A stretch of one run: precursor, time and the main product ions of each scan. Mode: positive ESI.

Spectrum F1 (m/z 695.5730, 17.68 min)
Product m/z         relative abundance
=======================================
46.0649             11
90.9750             2
158.9654            3
201.1613            4
327.2253            14
369.3509            15
370.3532            4
467.2639            6
489.3457            5
512.2138            2
551.8115            5
604.6721            3
632.6299            13
695.5707            100

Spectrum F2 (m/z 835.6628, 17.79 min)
Product m/z         relative abundance
=======================================
46.0654             13
146.9796            7
206.0549            20
226.9491            17
357.0774            6
519.4306            10
560.8678            10
652.5347            6
653.5449            11
767.0436            6
767.5904            6
776.6047            14
817.6567            5
835.6575            100

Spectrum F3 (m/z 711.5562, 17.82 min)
Product m/z         relative abundance
=======================================
46.0654             57
47.0675             10
226.9470            13
314.1277            13
343.2227            7
369.3506            19
370.3542            29
481.2722            5
518.3098            6
565.7519            8
619.6365            5
675.5190            5
679.3879            12
711.5649            100

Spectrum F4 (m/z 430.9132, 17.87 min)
Product m/z         relative abundance
=======================================
90.9771             73
151.0754            17
158.9634            100
167.0697            38
167.0966            17
192.1120            16
226.9526            37
257.9239            13
291.8210            18
293.8377            19
311.2925            13
316.8421            30
337.8232            32
371.7879            20

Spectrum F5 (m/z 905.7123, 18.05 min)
Product m/z         relative abundance
=======================================
46.0653             24
83.0805             6
277.2103            6
484.2534            6
627.5250            10
628.5337            13
629.5025            7
629.5532            22
632.4859            6
769.4522            5
778.6107            8
803.1663            4
837.6767            100
838.6833            23

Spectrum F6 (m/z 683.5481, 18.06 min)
Product m/z         relative abundance
=======================================
46.0664             85
157.1238            37
165.0930            60
175.1108            72
369.3490            23
410.1555            22
429.0862            57
477.4161            44
577.5111            100
635.1915            19
651.7138            25
665.5023            24
665.6491            31
667.5844            67

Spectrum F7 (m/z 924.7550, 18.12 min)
Product m/z         relative abundance
=======================================
45.0449             9
46.0653             100
184.0756            8
226.9481            10
259.2040            9
325.2083            9
430.9110            7
516.8614            7
525.1523            9
566.8874            10
650.5135            11
652.8370            15
865.6108            14
907.5206            14

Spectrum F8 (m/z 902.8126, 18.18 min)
Product m/z         relative abundance
=======================================
46.0656             100
86.0950             1
87.1002             2
184.0747            2
598.4897            2
630.7914            1
749.6374            1
824.9495            1
834.5850            1
834.6089            1
835.6601            1
843.6123            4
863.1707            1
902.8049            17

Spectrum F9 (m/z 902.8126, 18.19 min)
Product m/z         relative abundance
=======================================
46.0656             100
47.0629             1
145.1001            1
184.0741            2
621.4846            1
687.6224            2
719.6270            1
746.5820            2
834.5841            1
842.6047            2
843.6088            2
867.6781            1
902.8097            11

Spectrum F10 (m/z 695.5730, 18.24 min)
Product m/z         relative abundance
=======================================
46.0671             8
227.9566            4
237.0685            4
327.2252            7
363.9296            3
369.3474            3
444.8430            3
563.6288            4
567.6644            8
599.7596            7
631.4882            4
632.6306            11
638.2906            5
695.5756            100

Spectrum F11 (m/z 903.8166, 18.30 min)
Product m/z         relative abundance
=======================================
46.0656             100
47.0692             5
90.9770             2
100.1126            2
439.3659            1
599.4957            2
627.5327            5
835.6685            2
848.1035            1
903.8157            18

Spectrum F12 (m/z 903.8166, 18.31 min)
Product m/z         relative abundance
=======================================
45.0339             3
46.0657             100
47.0694             3
91.0543             2
101.1169            3
123.1115            3
184.0748            5
622.4725            2
627.5266            6
647.5078            2
773.6078            2
828.5320            2
835.9771            2
903.8116            23

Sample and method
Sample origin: Homo sapiens
Instrument: 6545 Q-TOF LC/MS
Dose: 5 uL injection
Method: reversed-phase LC
Data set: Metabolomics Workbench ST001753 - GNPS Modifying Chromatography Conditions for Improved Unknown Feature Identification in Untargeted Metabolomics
